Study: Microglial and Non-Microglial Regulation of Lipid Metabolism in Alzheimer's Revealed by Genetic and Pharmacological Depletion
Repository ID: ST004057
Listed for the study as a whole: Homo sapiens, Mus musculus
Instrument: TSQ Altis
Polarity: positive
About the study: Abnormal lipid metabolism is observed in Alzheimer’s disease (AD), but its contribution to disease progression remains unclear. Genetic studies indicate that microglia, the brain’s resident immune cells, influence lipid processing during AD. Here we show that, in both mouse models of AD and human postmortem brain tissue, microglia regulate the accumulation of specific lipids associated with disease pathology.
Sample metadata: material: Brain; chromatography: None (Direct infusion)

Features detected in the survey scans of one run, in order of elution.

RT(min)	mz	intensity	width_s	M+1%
6.37	984.6	2.5e5	32	-
6.38	618.8	3.2e5	14	-
6.38	986.5	2.5e5	35	-
6.38	967.9	2.4e5	6	-
6.38	836.9	2.4e5	6	-
6.39	889.5	2.8e5	29	-
6.39	882.7	2.7e5	7	-
6.39	902.2	2.6e5	15	-
6.39	956.8	2.5e5	4	-
6.41	669.8	3.3e5	5	-
6.41	870.5	3.2e5	48	-
6.41	960.0	2.6e5	13	-
6.41	989.1	2.5e5	7	-
6.41	986.9	2.1e5	8	-
6.42	891.7	3.4e5	26	-
6.42	843.2	3.2e5	18	-
6.42	744.8	3.1e5	10	-
6.42	845.1	2.7e5	10	-
6.42	625.8	2.7e5	19	-
6.42	619.5	2.5e5	6	-
6.42	923.8	2.4e5	20	-
6.43	688.0	3.1e5	34	-
6.43	953.8	3.0e5	22	-
6.43	609.8	3.0e5	29	-
6.43	717.0	3.0e5	6	-
6.43	863.0	3.0e5	12	-
6.43	632.7	2.7e5	7	-
6.43	888.4	2.6e5	10	-
6.43	991.5	2.6e5	12	-
6.43	875.7	2.5e5	6	-
6.43	997.1	2.4e5	13	-
6.45	744.0	3.3e5	10	-
6.45	615.5	3.2e5	7	-
6.45	713.1	3.0e5	10	-
6.45	885.4	2.9e5	17	-
6.45	994.2	2.5e5	10	-
6.45	969.7	2.5e5	21	-
6.45	961.1	2.4e5	47	-
6.45	861.8	2.4e5	10	-
6.45	938.1	2.2e5	10	-
